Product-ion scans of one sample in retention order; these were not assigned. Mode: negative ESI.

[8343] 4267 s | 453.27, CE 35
407.17[1000]
408.18[152]
434.88[65]

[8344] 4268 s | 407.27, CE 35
389.20[1000]
390.22[403]

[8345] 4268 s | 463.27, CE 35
209.04[144]
404.75[114]
405.89[28]
445.21[486]
446.24[173]
447.20[1000]
448.17[352]
449.26[110]
461.24[21]
463.29[43]

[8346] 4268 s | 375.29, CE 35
233.05[39]
238.86[28]
280.73[44]
288.12[23]
305.84[61]
306.90[131]
307.99[40]
311.19[23]
328.76[457]
329.89[361]
330.81[1000]
331.71[239]
332.80[55]
335.20[31]
356.27[177]
357.27[41]
358.18[82]
359.05[51]

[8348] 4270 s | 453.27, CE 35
407.21[1000]
408.19[140]
434.91[72]

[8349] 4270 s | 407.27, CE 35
389.23[1000]
390.24[410]

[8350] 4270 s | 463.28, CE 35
208.97[92]
210.04[22]
404.86[107]
445.15[474]
446.16[149]
447.17[1000]
448.19[365]
449.18[106]
463.30[36]

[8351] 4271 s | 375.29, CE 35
230.36[26]
232.74[20]
276.86[23]
286.85[27]
305.93[60]
307.06[27]
307.91[49]
316.05[32]
328.72[166]
329.80[229]
330.78[1000]
331.72[255]
332.79[75]
355.23[50]
356.19[116]
357.39[53]
358.02[101]
359.11[125]

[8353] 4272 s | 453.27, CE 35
407.17[1000]
408.21[140]
434.89[71]

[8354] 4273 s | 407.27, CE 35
389.24[1000]
390.24[394]

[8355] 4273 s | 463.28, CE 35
208.90[118]
209.89[25]
404.14[35]
404.87[102]
405.74[27]
406.86[25]
445.22[536]
446.43[297]
447.29[1000]
448.23[413]
449.21[113]
461.32[29]
463.29[42]

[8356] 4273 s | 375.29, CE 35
280.94[59]
287.55[36]
306.36[128]
307.17[45]
318.64[34]
328.65[335]
329.70[376]
330.65[1000]
331.88[243]
332.73[46]
334.16[63]
354.16[38]
354.97[49]
356.03[153]
357.29[110]
358.02[115]
359.15[97]
372.62[47]

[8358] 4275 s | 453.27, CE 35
407.22[1000]
408.24[160]
434.92[69]

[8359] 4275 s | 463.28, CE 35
208.95[121]
209.90[20]
404.82[117]
405.92[21]
445.22[465]
446.19[190]
447.20[1000]
448.18[348]
449.25[103]
461.19[27]
463.30[36]

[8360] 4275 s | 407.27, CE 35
389.28[1000]
390.24[425]

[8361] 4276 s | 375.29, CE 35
179.90[23]
218.90[25]
229.87[68]
239.11[24]
286.27[94]
291.26[56]
306.01[69]
306.95[69]
328.78[278]
330.00[534]
330.77[1000]
331.66[243]
332.70[105]
354.85[79]
356.12[140]
357.25[129]
359.06[50]
359.99[34]

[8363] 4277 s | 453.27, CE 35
407.25[1000]
408.24[142]
434.94[70]

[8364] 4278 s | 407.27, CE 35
389.28[1000]
390.25[410]

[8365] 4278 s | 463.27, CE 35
208.87[130]
209.95[23]
404.90[142]
405.86[26]
406.83[24]
445.24[510]
446.24[201]
447.23[1000]
448.20[404]
449.28[137]
463.06[77]

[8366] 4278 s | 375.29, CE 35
232.86[35]
289.01[40]
290.90[36]
305.95[99]
307.03[84]
307.95[27]
316.86[40]
328.77[474]
329.89[360]
330.70[1000]
331.56[135]
332.67[195]
354.96[31]
356.12[181]
357.24[43]
358.23[89]
358.96[42]
359.77[94]

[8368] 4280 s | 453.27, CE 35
407.17[1000]
408.18[152]
434.86[69]

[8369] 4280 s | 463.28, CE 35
208.93[117]
404.94[119]
406.00[20]
406.84[20]
445.22[497]
446.25[231]
447.21[1000]
448.21[407]
449.27[109]
463.21[48]

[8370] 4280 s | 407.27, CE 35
389.20[1000]
390.23[411]

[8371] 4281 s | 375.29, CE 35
286.63[41]
305.80[40]
306.95[54]
311.02[23]
316.92[22]
328.77[250]
329.97[203]
330.75[1000]
331.81[175]
332.93[62]
335.01[24]
348.04[26]
356.23[156]
357.18[49]
358.07[88]
359.13[86]
360.20[40]
375.31[44]

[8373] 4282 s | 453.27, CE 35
255.20[35]
407.26[1000]
408.21[148]
434.91[67]

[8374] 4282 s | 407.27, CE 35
389.25[1000]
390.23[383]

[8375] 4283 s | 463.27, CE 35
208.94[120]
209.99[25]
403.75[22]
404.80[146]
405.93[23]
445.23[583]
446.47[335]
447.23[1000]
448.21[401]
449.19[146]
461.28[27]
463.32[50]

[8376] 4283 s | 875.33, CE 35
625.79[67]
668.12[100]
710.07[247]
727.88[1000]
827.53[62]
828.71[823]
829.52[30]

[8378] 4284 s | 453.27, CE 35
255.21[75]
407.17[1000]
408.18[139]
434.82[71]

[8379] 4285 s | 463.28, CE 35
208.95[122]
210.02[33]
403.73[23]
404.94[150]
445.21[558]
446.27[237]
447.24[1000]
448.23[410]
449.30[114]
461.32[22]
463.49[41]

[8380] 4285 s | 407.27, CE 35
389.23[1000]
390.23[388]

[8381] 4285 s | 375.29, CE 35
248.25[27]
276.09[34]
288.76[24]
289.96[24]
316.83[39]
327.40[34]
328.85[264]
329.84[135]
330.73[1000]
331.77[222]
332.84[76]
341.32[24]
342.16[24]
355.13[63]
356.10[87]
357.31[177]
358.14[29]
359.17[68]

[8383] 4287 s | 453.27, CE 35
255.18[135]
256.17[21]
407.18[1000]
408.17[114]
435.00[72]

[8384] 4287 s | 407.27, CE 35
389.25[1000]
390.19[402]

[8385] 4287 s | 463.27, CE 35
208.91[115]
209.92[28]
404.06[25]
404.83[138]
445.27[523]
446.27[155]
447.20[1000]
448.19[350]
449.32[90]
461.21[24]
463.27[38]

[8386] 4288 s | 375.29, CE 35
220.96[27]
248.17[27]
248.88[26]
290.86[50]
305.89[39]
306.85[73]
307.81[55]
328.72[341]
329.76[177]
330.75[1000]
331.82[253]
332.96[53]
354.07[23]
356.45[150]
357.17[117]
357.93[40]
358.91[41]
375.24[47]

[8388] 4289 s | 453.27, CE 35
255.21[212]
256.28[40]
407.21[1000]
408.16[110]
434.85[67]

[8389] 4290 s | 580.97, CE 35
169.01[69]
268.98[119]
280.95[409]
319.03[165]
330.99[352]
380.97[331]
431.07[109]
510.80[96]
511.84[84]
512.74[120]
514.15[140]
535.19[168]
537.18[70]
561.23[97]
562.35[103]
563.30[181]
579.23[1000]
581.14[592]

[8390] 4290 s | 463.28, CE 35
208.97[125]
210.05[20]
404.78[134]
445.22[486]
446.24[196]
447.19[1000]
448.18[362]
449.21[114]
461.27[26]
463.33[34]

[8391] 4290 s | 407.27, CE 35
389.20[1000]
390.23[371]

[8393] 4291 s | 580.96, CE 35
168.97[97]
219.00[57]
268.78[67]
280.98[524]
318.99[157]
331.01[443]
380.99[424]
430.91[96]
510.63[91]
511.76[127]
512.73[100]
513.92[145]
535.10[69]
562.33[72]
563.33[122]
564.41[84]
579.24[1000]
581.13[459]

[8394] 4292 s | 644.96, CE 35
580.84[1000]
581.81[37]
597.19[21]

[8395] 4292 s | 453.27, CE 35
255.18[289]
256.24[51]
407.14[1000]
408.18[180]
434.87[67]

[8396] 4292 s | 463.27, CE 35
208.97[135]
210.11[21]
404.02[29]
404.82[116]
445.24[527]
446.26[204]
447.20[1000]
448.19[353]
449.20[84]
463.33[46]

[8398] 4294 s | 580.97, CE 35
168.92[118]
268.91[174]
280.95[522]
318.99[188]
330.86[538]
380.93[461]
431.00[65]
442.61[61]
510.68[157]
512.80[121]
535.18[58]
535.97[65]
537.24[98]
560.86[59]
563.22[156]
564.20[65]
579.22[1000]
581.16[674]

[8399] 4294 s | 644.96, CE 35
580.86[1000]
581.92[42]

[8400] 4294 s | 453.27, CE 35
255.22[353]
256.18[63]
407.18[1000]
408.17[132]
434.90[69]

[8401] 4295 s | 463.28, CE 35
209.00[129]
210.07[21]
403.87[21]
404.84[134]
405.94[26]
406.76[21]
445.23[551]
446.24[216]
447.23[1000]
448.23[440]
449.26[137]
461.27[29]
463.36[43]

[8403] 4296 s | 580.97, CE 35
168.82[123]
218.89[87]
269.05[145]
280.98[650]
318.91[145]
330.92[418]
380.99[313]
430.97[81]
510.82[129]
511.87[67]
513.82[172]
535.11[74]
536.34[64]
537.15[138]
563.44[131]
565.17[63]
579.24[1000]
581.01[521]

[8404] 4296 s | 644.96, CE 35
580.90[1000]
581.86[29]
597.14[26]
598.20[21]

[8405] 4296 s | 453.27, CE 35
255.14[387]
256.24[73]
407.17[1000]
408.17[146]
434.88[70]

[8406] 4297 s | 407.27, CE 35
389.21[1000]
390.20[397]

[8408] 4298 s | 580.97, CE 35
219.01[113]
268.95[199]
280.92[441]
318.88[152]
330.99[670]
380.99[211]
511.17[115]
512.13[100]
512.75[106]
513.99[145]
534.74[114]
536.17[87]
537.13[160]
561.11[135]
562.17[138]
563.35[132]
579.25[1000]
581.17[597]

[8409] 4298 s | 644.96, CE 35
580.82[1000]
581.92[42]
600.91[21]

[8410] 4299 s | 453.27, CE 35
255.16[385]
256.17[74]
407.20[1000]
408.20[181]
434.97[68]

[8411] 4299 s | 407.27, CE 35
389.25[1000]
390.24[395]

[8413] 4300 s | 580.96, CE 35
168.99[91]
218.95[91]
268.90[119]
280.90[518]
318.97[199]
330.95[369]
380.85[398]
431.02[127]
442.66[138]
510.81[129]
511.72[87]
512.49[82]
535.11[140]
537.11[142]
562.17[131]
563.29[165]
579.31[1000]
581.23[594]

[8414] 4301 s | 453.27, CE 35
255.18[317]
256.27[49]
407.16[1000]
408.17[138]
434.92[67]

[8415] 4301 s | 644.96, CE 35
580.82[1000]
582.02[40]
597.17[41]
598.17[27]

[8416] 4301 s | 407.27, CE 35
389.27[1000]
390.24[412]

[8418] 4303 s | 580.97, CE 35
168.96[76]
281.01[355]
318.91[120]
330.90[249]
380.93[220]
430.86[53]
492.85[142]
512.63[71]
513.96[84]
535.01[76]
537.17[62]
561.13[93]
562.27[57]
563.25[159]
564.19[60]
565.20[73]
579.26[1000]
581.16[405]

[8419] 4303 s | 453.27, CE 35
255.19[263]
256.17[48]
407.16[1000]
408.21[206]
434.97[71]

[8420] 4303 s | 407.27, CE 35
389.28[1000]
390.25[413]

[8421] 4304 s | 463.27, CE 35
208.92[112]
404.79[112]
405.98[21]
445.27[416]
446.24[158]
447.24[1000]
448.26[373]
449.34[115]
461.37[26]
463.29[50]

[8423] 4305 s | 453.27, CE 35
255.19[195]
256.16[38]
407.24[1000]
408.29[133]
434.94[71]

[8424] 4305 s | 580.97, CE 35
281.02[244]
318.99[60]
330.95[209]
380.97[182]
492.85[69]
510.76[129]
511.50[87]
512.96[102]
514.06[139]
535.13[102]
536.07[93]
537.32[121]
562.16[53]
563.29[176]
564.15[61]
565.14[68]
579.27[1000]
581.34[461]

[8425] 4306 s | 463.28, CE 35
208.88[138]
209.91[23]
404.87[141]
445.19[632]
446.50[365]
447.25[1000]
448.21[447]
449.23[112]
461.29[35]
463.37[47]

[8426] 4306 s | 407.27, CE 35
389.21[1000]
390.20[405]

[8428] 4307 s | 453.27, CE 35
255.23[138]
256.31[24]
407.26[1000]
408.23[157]
434.95[66]

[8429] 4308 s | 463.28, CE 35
208.92[94]
404.92[107]
445.20[509]
446.37[207]
447.22[1000]
448.26[379]
449.31[125]
463.27[35]

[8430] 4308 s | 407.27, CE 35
389.30[1000]
390.28[403]

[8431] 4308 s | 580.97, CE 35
280.97[195]
318.95[71]
331.00[161]
380.93[175]
442.74[46]
492.81[61]
510.71[113]
511.71[74]
512.74[130]
513.89[132]
535.10[62]
537.24[144]
561.08[123]
562.42[57]
563.25[140]
564.18[63]
579.28[1000]
581.34[381]

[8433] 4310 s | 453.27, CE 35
255.23[93]
256.20[21]
407.25[1000]
408.30[188]
434.89[70]

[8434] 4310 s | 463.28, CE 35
208.95[147]
210.05[23]
403.98[21]
404.84[130]
405.84[23]
406.92[24]
445.22[538]
446.21[215]
447.18[1000]
448.19[391]
449.19[109]
463.24[47]

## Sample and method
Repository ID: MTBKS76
